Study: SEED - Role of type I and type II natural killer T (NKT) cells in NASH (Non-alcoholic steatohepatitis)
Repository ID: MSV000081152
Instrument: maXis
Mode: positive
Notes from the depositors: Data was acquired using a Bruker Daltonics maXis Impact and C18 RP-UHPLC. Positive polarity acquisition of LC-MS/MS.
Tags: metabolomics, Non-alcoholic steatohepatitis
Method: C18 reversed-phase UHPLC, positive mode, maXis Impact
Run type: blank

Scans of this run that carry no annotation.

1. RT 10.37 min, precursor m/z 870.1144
1. 87.0455(100)
2. 88.0497(9)
3. 117.0940(17)
4. 145.0898(10)
5. 158.9671(7)
6. 175.1355(6)
7. 200.1270(21)
8. 203.1315(56)
9. 226.9551(19)
10. 229.1511(9)
11. 258.1709(13)
12. 261.1728(19)
13. 309.2853(7)
14. 341.2068(7)
15. 417.2415(8)
16. 649.4150(6)
17. 870.1085(11)

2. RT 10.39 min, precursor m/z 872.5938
1. 87.0458(35)
2. 117.0933(4)
3. 145.0868(3)
4. 200.1271(10)
5. 203.1316(11)
6. 204.1374(2)
7. 226.9548(2)
8. 233.1804(3)
9. 255.1637(3)
10. 258.1690(4)
11. 261.1729(5)
12. 287.1865(2)
13. 319.2191(4)
14. 359.2086(3)
15. 870.1173(6)
16. 870.5762(3)
17. 870.6150(4)
18. 872.5939(100)

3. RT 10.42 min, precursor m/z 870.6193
1. 87.0462(100)
2. 115.0774(6)
3. 117.0941(18)
4. 145.0889(23)
5. 157.1284(15)
6. 175.1372(15)
7. 200.1246(26)
8. 203.1317(38)
9. 226.9562(10)
10. 229.1514(9)
11. 233.1798(8)
12. 261.1738(17)
13. 319.2184(14)
14. 359.2160(7)
15. 417.2575(10)
16. 591.3842(6)
17. 649.4286(8)
18. 870.6220(16)

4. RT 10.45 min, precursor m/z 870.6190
1. 81.0328(6)
2. 87.0457(100)
3. 117.0944(14)
4. 145.0890(17)
5. 158.9672(8)
6. 175.1377(5)
7. 200.1264(26)
8. 203.1327(41)
9. 204.1371(6)
10. 226.9551(14)
11. 229.1470(6)
12. 233.1801(11)
13. 258.1720(6)
14. 261.1746(25)
15. 319.2176(9)
16. 417.2588(8)
17. 475.2955(7)
18. 870.6182(23)

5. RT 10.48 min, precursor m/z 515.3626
1. 90.9791(13)
2. 107.9690(11)
3. 158.9668(14)
4. 184.8951(9)
5. 226.9576(6)
6. 469.3193(5)
7. 513.3470(6)
8. 515.3629(100)

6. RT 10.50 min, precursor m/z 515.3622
1. 107.9683(5)
2. 128.9561(7)
3. 158.9669(14)
4. 175.0381(9)
5. 184.8932(7)
6. 226.9590(12)
7. 262.8730(7)
8. 515.3611(100)

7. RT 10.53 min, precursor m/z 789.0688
1. 87.0448(13)
2. 99.0834(23)
3. 117.0935(11)
4. 157.1265(49)
5. 158.1269(8)
6. 158.9678(21)
7. 215.1718(9)
8. 226.9580(24)
9. 235.1640(9)
10. 756.5093(10)
11. 785.5274(100)
12. 786.0331(76)
13. 786.5343(53)
14. 787.0366(20)

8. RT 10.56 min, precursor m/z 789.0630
1. 87.0470(15)
2. 99.0820(22)
3. 117.0928(17)
4. 157.1261(75)
5. 158.1302(11)
6. 158.9652(12)
7. 175.1369(9)
8. 177.1245(15)
9. 215.1674(13)
10. 226.9567(44)
11. 371.2487(11)
12. 757.0203(10)
13. 785.5372(100)
14. 786.0298(96)
15. 786.5321(80)
16. 787.0295(42)
17. 787.5195(11)
18. 789.0665(13)

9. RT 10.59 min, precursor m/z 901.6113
1. 87.0464(31)
2. 90.9782(2)
3. 117.0913(5)
4. 145.0899(4)
5. 200.1257(3)
6. 203.1309(11)
7. 216.9254(2)
8. 226.9543(5)
9. 229.1456(7)
10. 233.1807(2)
11. 261.1733(8)
12. 319.2196(4)
13. 417.2479(3)
14. 649.4228(3)
15. 872.5732(2)
16. 899.1339(12)
17. 899.6357(5)
18. 901.6171(100)

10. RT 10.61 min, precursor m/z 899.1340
1. 87.0458(100)
2. 88.0510(12)
3. 117.0937(23)
4. 145.0898(19)
5. 175.1341(11)
6. 200.1264(34)
7. 203.1308(46)
8. 216.9316(10)
9. 226.9568(25)
10. 229.1474(14)
11. 233.1798(12)
12. 258.1684(13)
13. 261.1750(23)
14. 319.2194(19)
15. 341.1968(8)
16. 591.3781(11)
17. 896.6689(11)
18. 899.1386(29)

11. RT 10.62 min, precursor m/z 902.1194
1. 87.0457(26)
2. 99.0815(3)
3. 117.0949(2)
4. 145.0896(5)
5. 200.1259(10)
6. 203.1315(12)
7. 226.9526(5)
8. 229.1503(2)
9. 258.1705(3)
10. 261.1740(5)
11. 417.2494(3)
12. 591.3820(3)
13. 649.4238(2)
14. 765.5054(3)
15. 899.1375(4)
16. 899.6380(7)
17. 900.1549(4)
18. 902.1160(100)

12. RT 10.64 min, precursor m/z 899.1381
1. 87.0458(100)
2. 99.0829(9)
3. 117.0934(14)
4. 145.0874(10)
5. 200.1259(33)
6. 203.1315(45)
7. 204.1355(8)
8. 226.9542(9)
9. 229.1462(9)
10. 233.1783(12)
11. 258.1711(12)
12. 261.1757(12)
13. 319.2199(12)
14. 352.9027(8)
15. 420.8911(10)
16. 879.1177(10)
17. 896.6544(10)
18. 899.1384(24)

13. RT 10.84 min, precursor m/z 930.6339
1. 81.0335(2)
2. 87.0456(27)
3. 145.0877(6)
4. 158.9671(2)
5. 200.1265(7)
6. 203.1280(6)
7. 226.9546(4)
8. 229.1576(3)
9. 261.1774(5)
10. 309.2875(3)
11. 341.2037(3)
12. 417.2475(2)
13. 533.3391(3)
14. 649.4173(3)
15. 765.5093(2)
16. 928.1585(6)
17. 928.6565(8)
18. 930.6354(100)

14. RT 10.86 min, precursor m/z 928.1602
1. 87.0457(100)
2. 117.0935(10)
3. 145.0892(12)
4. 175.1346(8)
5. 200.1244(26)
6. 203.1329(58)
7. 216.9238(9)
8. 226.9570(15)
9. 229.1487(10)
10. 258.1708(8)
11. 261.1741(9)
12. 309.2811(8)
13. 319.2182(12)
14. 420.8842(9)
15. 925.6846(11)
16. 928.1542(11)

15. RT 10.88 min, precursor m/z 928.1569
1. 87.0452(100)
2. 115.0785(10)
3. 117.0923(10)
4. 145.0884(26)
5. 175.1364(11)
6. 200.1245(15)
7. 203.1316(44)
8. 216.9272(11)
9. 226.9569(30)
10. 258.1706(9)
11. 261.1763(14)
12. 309.2828(12)
13. 319.2187(14)
14. 362.9326(10)
15. 925.6852(11)
16. 928.1553(26)

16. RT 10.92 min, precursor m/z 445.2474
1. 90.9782(19)
2. 107.9684(9)
3. 158.9669(17)
4. 175.0382(14)
5. 226.9569(5)
6. 341.1955(7)
7. 399.2436(32)
8. 443.3423(15)
9. 445.2466(100)

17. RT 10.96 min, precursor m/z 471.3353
1. 90.9774(9)
2. 132.9871(6)
3. 471.3372(100)

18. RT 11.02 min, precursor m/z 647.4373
1. 87.0447(4)
2. 90.9792(6)
3. 158.9685(8)
4. 175.0366(4)
5. 203.1279(4)
6. 226.9558(20)
7. 647.4356(100)

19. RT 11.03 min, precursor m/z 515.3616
1. 90.9781(12)
2. 107.9677(5)
3. 158.9675(18)
4. 175.0359(8)
5. 175.9581(5)
6. 226.9549(9)
7. 243.9460(8)
8. 411.2772(5)
9. 469.3288(5)
10. 515.3602(100)

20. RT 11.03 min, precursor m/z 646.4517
1. 87.0457(61)
2. 90.9797(30)
3. 158.9679(78)
4. 175.1359(51)
5. 226.9547(100)
6. 632.4366(39)

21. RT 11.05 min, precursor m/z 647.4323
1. 158.9661(10)
2. 216.9268(5)
3. 226.9556(12)
4. 261.1723(4)
5. 341.1989(4)
6. 623.9341(4)
7. 632.4193(4)
8. 644.4553(4)
9. 647.4344(100)

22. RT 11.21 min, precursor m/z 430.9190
1. 90.9778(59)
2. 158.9669(100)
3. 159.9744(4)
4. 226.9548(67)
5. 428.3149(12)
6. 429.2919(19)

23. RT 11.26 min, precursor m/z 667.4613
1. 87.0450(24)
2. 90.9784(6)
3. 158.9651(20)
4. 203.1297(4)
5. 226.9548(37)
6. 255.1593(4)
7. 261.1769(4)
8. 352.8390(4)
9. 651.4527(4)
10. 667.4536(100)

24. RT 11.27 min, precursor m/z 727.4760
1. 87.0455(14)
2. 90.9781(6)
3. 117.0944(5)
4. 158.9664(14)
5. 216.9224(18)
6. 226.9531(18)
7. 529.0283(6)
8. 704.4764(6)
9. 724.8291(30)
10. 725.1592(35)
11. 725.4895(23)
12. 725.8342(8)
13. 727.4800(100)

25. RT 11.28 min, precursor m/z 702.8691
1. 90.9791(4)
2. 158.9670(23)
3. 226.9546(100)
4. 227.9596(5)
5. 294.9438(3)
6. 362.9325(14)
7. 430.9159(4)
8. 669.4465(4)
9. 669.9484(3)
10. 698.9569(5)
11. 699.4561(7)
12. 699.9644(8)
13. 700.4860(5)
14. 700.7985(3)
15. 701.1342(4)

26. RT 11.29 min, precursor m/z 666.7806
1. 87.0455(21)
2. 90.9778(7)
3. 158.9677(12)
4. 175.1359(6)
5. 203.1313(11)
6. 226.9548(37)
7. 233.1777(5)
8. 311.2997(3)
9. 341.2008(4)
10. 417.2570(5)
11. 423.2738(5)
12. 539.3639(4)
13. 646.4310(3)
14. 646.9365(3)
15. 649.4272(5)
16. 651.4451(7)
17. 651.7820(3)
18. 666.7801(100)

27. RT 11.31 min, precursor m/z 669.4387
1. 87.0459(6)
2. 90.9771(3)
3. 115.0788(3)
4. 158.9660(9)
5. 226.9555(22)
6. 261.1725(2)
7. 362.9322(2)
8. 646.4409(5)
9. 651.7717(6)
10. 652.1110(4)
11. 666.7806(71)
12. 666.9337(3)
13. 667.1135(100)
14. 667.3637(4)
15. 667.4510(74)
16. 667.5361(3)
17. 667.7872(46)
18. 669.4373(33)

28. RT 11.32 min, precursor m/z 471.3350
1. 135.0031(5)
2. 471.3358(100)

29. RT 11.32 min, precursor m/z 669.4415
1. 81.0320(3)
2. 87.0467(7)
3. 90.9777(3)
4. 158.9658(14)
5. 226.9547(20)
6. 359.2117(2)
7. 651.4427(4)
8. 651.7792(4)
9. 652.1150(2)
10. 666.4515(2)
11. 666.7802(71)
12. 666.9793(3)
13. 667.1136(100)
14. 667.4489(81)
15. 667.6742(2)
16. 667.7926(45)
17. 669.4406(32)

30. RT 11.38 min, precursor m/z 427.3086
1. 90.9775(49)
2. 158.9664(71)
3. 226.9550(40)
4. 427.3068(100)
